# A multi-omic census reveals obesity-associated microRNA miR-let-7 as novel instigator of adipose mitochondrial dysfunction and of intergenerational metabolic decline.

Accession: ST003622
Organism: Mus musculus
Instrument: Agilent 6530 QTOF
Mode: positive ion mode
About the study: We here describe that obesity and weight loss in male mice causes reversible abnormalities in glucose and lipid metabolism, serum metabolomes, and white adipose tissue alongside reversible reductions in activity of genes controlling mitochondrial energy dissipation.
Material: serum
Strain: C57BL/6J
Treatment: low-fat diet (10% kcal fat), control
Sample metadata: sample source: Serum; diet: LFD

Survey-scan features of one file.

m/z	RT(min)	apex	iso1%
64.017	0.87	7.7e4	-
164.921	0.87	3.3e4	-
232.908	0.87	2.0e4	-
640.832	0.88	9.9e3	-
708.819	0.88	8.4e3	-
844.795	0.88	7.2e3	-
776.807	0.88	7.2e3	-
912.783	0.88	5.3e3	-
226.952	0.89	1.3e5	4
90.977	0.89	5.4e4	2
158.964	0.89	4.3e4	-
362.927	0.89	2.5e4	7
430.914	0.89	2.5e4	6
498.902	0.89	1.7e4	-
242.926	0.89	1.7e4	-
294.939	0.89	1.7e4	6
566.889	0.89	1.3e4	11
634.875	0.89	1.2e4	12
702.863	0.89	1.0e4	-
378.901	0.89	5.6e3	-
906.825	0.89	5.2e3	-
227.955	0.89	4.8e3	-
216.923	0.90	3.8e4	3
352.899	0.90	9.1e3	-
420.885	0.90	8.2e3	-
284.911	0.90	4.8e3	-
342.869	0.90	4.4e3	-
80.948	0.91	1.6e4	-
206.894	0.91	9.0e3	-
82.945	0.91	5.9e3	-
208.891	0.91	5.9e3	-
219.082	0.92	5.2e3	-
211.141	0.93	5.1e3	-
280.092	0.94	1.8e4	10
296.066	0.94	7.6e3	-
197.101	0.94	6.4e3	-
128.068	0.95	1.5e4	5
191.041	0.95	5.5e3	-
96.922	0.95	4.3e3	-
104.107	0.95	2.0e5	6
106.087	0.95	5.6e4	5
169.059	0.95	2.1e4	-
175.119	0.95	2.1e4	-
185.035	0.95	5.7e3	-
169.986	0.95	4.8e3	-
256.822	0.95	4.4e3	-
196.866	0.95	4.1e3	-
203.053	0.96	3.0e5	7
147.077	0.96	4.8e4	-
219.027	0.96	3.3e4	7
130.051	0.96	1.3e4	9
318.970	0.96	7.2e3	-
148.004	0.96	4.7e3	-
383.117	0.96	6.6e4	14
140.068	0.96	5.7e4	7
120.066	0.96	1.6e4	-
156.043	0.96	1.5e4	8
261.014	0.96	7.6e3	-
198.086	0.96	7.0e3	-
320.967	0.96	5.3e3	-
145.050	0.96	5.0e3	-
162.113	0.98	2.1e5	8
193.155	0.98	1.3e4	13
151.144	0.98	7.1e3	-
241.104	0.98	5.4e3	13
257.148	0.99	1.1e4	13
223.093	0.99	8.2e3	-
279.192	0.99	7.3e3	21
61.041	0.99	1.8e5	2
121.068	0.99	5.2e4	-
203.149	0.99	2.1e4	10
184.095	0.99	1.7e4	-
83.022	0.99	4.3e3	-
118.086	1.00	5.5e4	6
164.094	1.00	1.2e4	10
114.067	1.00	1.0e4	-
427.095	1.00	4.6e3	18
281.172	1.00	4.6e3	-
154.059	1.00	4.5e4	6
170.033	1.00	1.9e4	6
136.049	1.00	1.5e4	-
271.138	1.00	1.2e4	11
132.077	1.01	3.9e5	6
249.156	1.01	5.8e4	12
90.055	1.01	4.2e3	-
138.053	1.01	6.1e3	-
116.071	1.02	1.8e5	6
263.146	1.02	1.2e4	14
70.066	1.02	8.8e3	-
146.118	1.02	4.7e4	-
147.110	1.02	7.2e3	-
187.058	1.04	6.2e3	-
366.223	1.05	4.1e3	-
144.066	1.05	4.3e3	-
176.164	1.06	8.0e3	-
164.922	1.07	6.0e3	-
203.144	1.07	5.0e3	-
231.045	1.07	4.9e3	-
231.048	1.08	4.9e3	-
64.017	1.10	4.6e4	-
449.994	1.10	5.3e3	-
348.071	1.11	3.9e4	14
370.053	1.11	2.6e4	14
392.034	1.11	1.3e4	16
112.051	1.13	6.2e3	-
244.093	1.13	8.0e3	-
266.075	1.13	7.9e3	14
142.941	1.14	5.2e3	-
178.993	1.16	2.3e4	6
364.066	1.17	1.0e4	15
386.046	1.17	6.9e3	-
132.987	1.17	6.8e3	-
200.975	1.17	5.6e3	-
334.996	1.17	4.2e3	-
356.978	1.17	4.1e3	-
160.134	1.17	4.8e5	8
371.038	1.17	4.4e3	-
219.098	1.20	7.4e3	14
118.087	1.21	1.2e6	6
72.082	1.21	3.3e5	4
171.074	1.21	1.1e4	-
162.051	1.21	8.9e3	-
149.092	1.22	9.9e3	8
148.096	1.22	7.3e3	-
140.068	1.22	4.5e3	10
130.086	1.23	2.6e4	9
134.081	1.25	3.6e4	8
156.064	1.25	7.7e4	6
190.994	1.25	1.1e4	-
155.043	1.25	1.0e4	-
162.112	1.26	1.8e4	10
133.063	1.26	8.0e3	-
280.139	1.27	2.7e4	14
302.121	1.27	8.0e3	15
262.129	1.27	6.7e3	-
250.080	1.27	4.7e3	-
112.051	1.28	1.7e4	8
455.188	1.28	1.6e4	22
139.050	1.28	7.5e3	-
228.099	1.28	6.4e3	-
211.070	1.29	6.9e3	-
168.065	1.30	2.1e4	16
150.055	1.31	9.3e3	-
192.159	1.31	1.5e4	10
226.105	1.33	1.1e4	11
204.124	1.34	1.1e6	10
407.239	1.34	2.5e4	23
123.080	1.34	1.3e4	10
213.000	1.34	6.5e3	-
145.050	1.34	6.2e3	-
85.029	1.34	5.8e3	-
403.011	1.34	5.5e3	17
248.978	1.34	4.2e3	-
169.036	1.34	9.3e4	7
381.028	1.34	5.9e3	-
191.018	1.34	4.6e3	-
308.033	1.35	1.4e4	8
330.017	1.35	1.3e4	-
308.086	1.35	7.0e3	-
157.011	1.35	5.3e3	-
275.028	1.36	5.0e3	-
123.058	1.36	2.1e4	-
135.005	1.37	1.8e4	-
556.139	1.37	1.0e4	25
182.043	1.37	9.0e3	-
578.118	1.37	4.2e3	30
278.575	1.37	1.0e4	28
194.023	1.38	1.1e4	7
150.059	1.38	8.7e5	6
133.032	1.38	9.8e4	7
104.054	1.38	5.9e4	7
159.028	1.38	5.4e4	-
286.097	1.38	1.9e4	18
56.050	1.38	1.7e4	5
113.021	1.38	1.1e4	6
102.056	1.38	1.0e4	-
205.029	1.38	9.1e3	-
172.041	1.38	4.5e3	-
137.046	1.39	1.1e5	7
295.067	1.39	2.2e4	15
175.002	1.39	1.5e4	-
91.039	1.39	4.3e3	-
184.058	1.40	2.4e4	-
162.076	1.40	1.4e4	-
116.071	1.40	1.4e4	8
144.066	1.40	5.6e3	-
162.107	1.41	8.7e3	-
451.007	1.41	4.9e3	22
236.999	1.41	2.0e4	7
215.017	1.42	3.6e5	7
229.155	1.42	1.3e5	12
210.061	1.42	2.4e4	10
230.991	1.42	2.0e4	10
409.020	1.42	1.9e4	15
129.018	1.42	1.9e4	-
132.077	1.42	1.9e4	-
429.025	1.42	1.6e4	15
175.023	1.42	1.4e4	-
147.029	1.42	9.1e3	-
193.035	1.42	8.6e3	-
287.980	1.42	8.1e3	15
615.035	1.42	5.6e3	22
643.034	1.42	5.3e3	22
139.003	1.42	4.6e3	-
437.975	1.42	4.5e3	-
157.014	1.42	4.4e3	-
438.980	1.42	1.3e4	18
314.090	1.42	1.1e4	14
106.086	1.42	1.1e4	-
224.149	1.42	1.1e4	12
407.040	1.42	9.4e3	-
294.102	1.42	6.1e3	-
274.092	1.42	4.2e3	-
312.112	1.43	3.6e4	15
162.111	1.44	7.3e3	-
307.024	1.44	5.1e3	-
290.135	1.45	7.8e3	-
170.080	1.45	4.2e3	-
129.051	1.46	9.6e3	-
135.003	1.46	8.0e3	-
218.139	1.47	5.0e3	-
385.129	1.47	5.3e3	14
248.150	1.48	5.0e4	14
635.141	1.49	3.1e4	27
667.080	1.49	7.2e3	28
484.116	1.49	5.5e3	20
651.110	1.49	4.1e3	33
657.122	1.49	4.1e3	29
307.085	1.49	2.1e5	27
613.160	1.49	2.0e5	24
262.129	1.50	2.1e4	-
202.119	1.50	4.8e3	-
130.050	1.52	2.3e5	6
153.041	1.52	6.0e4	-
259.093	1.52	2.0e4	10
152.033	1.52	1.0e4	-
84.045	1.52	7.8e3	-
263.125	1.52	5.2e3	-
203.053	1.56	5.6e3	-
154.048	1.58	7.5e3	-
135.003	1.58	5.1e3	-
113.035	1.61	3.3e4	-
245.077	1.61	1.6e4	13
267.059	1.61	4.8e3	16
140.068	1.61	5.0e3	-
248.150	1.63	3.5e4	14
344.134	1.63	9.0e3	22
87.045	1.63	5.6e3	-
190.071	1.63	4.8e3	12
212.053	1.63	4.8e3	-
204.127	1.65	1.8e4	15
361.138	1.66	4.8e3	23
339.156	1.66	1.3e5	17
261.145	1.68	1.2e4	13
136.076	1.69	1.1e5	10
123.044	1.69	2.8e4	9
182.082	1.70	1.2e6	10
165.055	1.70	1.4e5	9
204.063	1.70	1.3e4	12
119.050	1.70	1.3e4	-
147.048	1.70	1.0e4	11
220.038	1.70	4.1e3	-
107.050	1.70	4.7e3	-
248.150	1.72	3.7e4	15
189.074	1.76	5.2e3	11
182.985	1.76	4.9e3	11
100.076	1.77	7.0e3	-
158.003	1.77	5.2e3	-
132.102	1.81	1.4e6	7
86.097	1.81	3.1e5	6
203.053	1.81	4.3e3	-
154.083	1.81	4.2e3	-
162.998	1.82	8.6e3	-
275.008	1.82	5.8e3	-
101.024	1.83	2.1e4	-
279.030	1.83	7.4e3	11
261.020	1.83	6.4e3	-
213.980	1.84	1.6e4	-
922.010	1.86	5.6e4	18
339.155	1.87	9.0e4	18
294.155	1.88	2.2e4	16
100.076	1.88	6.3e3	-
276.145	1.88	4.8e3	18
268.105	1.90	2.7e5	12
136.062	1.90	2.4e4	7
127.037	1.91	4.4e3	-
233.060	1.92	9.9e3	12
337.108	1.92	5.5e3	22
87.044	1.92	1.1e4	6
149.018	1.92	8.2e3	-
132.102	1.98	2.0e6	7
86.097	1.98	3.8e5	5
140.068	2.00	4.9e3	-
294.155	2.06	2.3e4	15
276.144	2.06	5.8e3	14
252.144	2.09	4.3e3	-
297.071	2.09	2.3e4	10
275.089	2.09	2.1e4	11
319.053	2.09	1.2e4	11
152.057	2.12	6.5e3	-
306.082	2.12	4.5e3	-
284.100	2.13	1.2e4	16
559.150	2.15	1.3e4	27
137.046	2.16	4.6e4	8
291.070	2.16	2.5e4	13
269.089	2.16	2.1e4	14
307.046	2.17	7.5e3	-
106.086	2.19	6.1e3	8
218.139	2.27	1.7e5	11
229.155	2.33	8.7e3	12
348.177	2.34	4.2e4	17
221.092	2.35	5.0e3	16
140.068	2.38	4.6e3	-
189.102	2.44	7.4e3	15
294.017	2.50	9.4e3	-
268.176	2.52	6.5e3	16
144.065	2.54	4.4e3	-
187.058	2.54	2.4e4	7
258.095	2.54	4.3e3	-
165.076	2.55	1.1e4	12
182.102	2.55	8.6e3	-
151.096	2.56	6.0e4	7
168.123	2.56	2.2e4	8
89.060	2.56	6.1e3	12
173.079	2.57	1.3e5	7
189.053	2.57	6.6e3	-
262.165	2.58	9.3e3	16
106.086	2.67	4.6e3	-
84.081	2.70	4.5e3	11
118.086	2.71	7.7e3	10
415.119	2.71	7.7e3	-
43.055	2.71	4.5e3	-
160.076	2.73	1.7e5	11
177.103	2.73	1.6e5	11
353.198	2.73	1.1e4	29
114.066	2.75	5.2e3	-
339.155	2.92	6.2e3	25
122.093	2.95	6.5e3	-
182.985	3.11	8.6e3	-
189.103	3.13	8.6e3	16
141.959	3.15	1.6e4	-
247.129	3.29	2.4e4	12
125.986	3.30	4.8e3	-
209.093	3.36	1.2e4	16
279.101	3.41	2.4e4	14
158.003	3.42	8.2e3	-
233.100	3.43	5.0e3	19
143.036	3.44	8.1e3	-
149.060	3.49	9.2e3	-
107.050	3.49	9.0e3	12
166.087	3.50	1.5e6	10
120.081	3.50	3.0e5	-
121.080	3.50	4.4e4	-
103.054	3.50	2.1e4	10
131.049	3.50	1.2e4	14
77.039	3.50	8.6e3	9
406.712	3.57	1.0e5	44
397.707	3.57	4.7e3	50
834.396	3.57	4.5e3	40
319.116	3.58	7.0e4	11
341.097	3.58	4.2e4	14
812.414	3.58	2.2e4	47
363.079	3.58	2.2e4	14
146.081	3.58	1.4e4	11
76.040	3.58	6.0e3	-
357.068	3.58	5.6e3	-
127.050	3.58	1.3e4	-
328.139	3.59	6.2e3	-
140.068	3.61	4.6e3	10
296.170	3.61	7.2e3	-
333.095	3.61	4.6e3	-
308.033	3.62	6.4e4	7
330.015	3.62	1.5e4	7
198.074	3.62	6.0e3	-
178.122	3.64	5.7e3	16
387.710	3.66	6.1e3	37
290.160	3.66	5.1e3	-
231.085	3.67	1.4e4	-
312.202	3.67	6.4e3	-
318.153	3.68	4.3e3	-
311.124	3.69	4.5e4	18
201.075	3.70	5.5e3	10
201.073	3.71	5.3e3	10
89.507	3.73	6.8e3	-
302.121	3.75	1.8e4	14
384.115	3.75	1.7e4	17
191.082	3.75	5.3e3	-
217.105	3.77	3.8e5	9
195.123	3.77	2.5e5	9
212.149	3.77	2.8e4	10
233.079	3.77	1.3e4	12
133.086	3.77	4.3e3	-
220.118	3.78	4.0e4	10
242.101	3.78	6.6e3	12
209.102	3.79	7.1e4	9
461.160	3.79	8.2e3	17
713.217	3.79	4.2e3	-
231.084	3.79	1.2e5	8
226.129	3.79	1.5e4	-
483.142	3.79	7.4e3	-
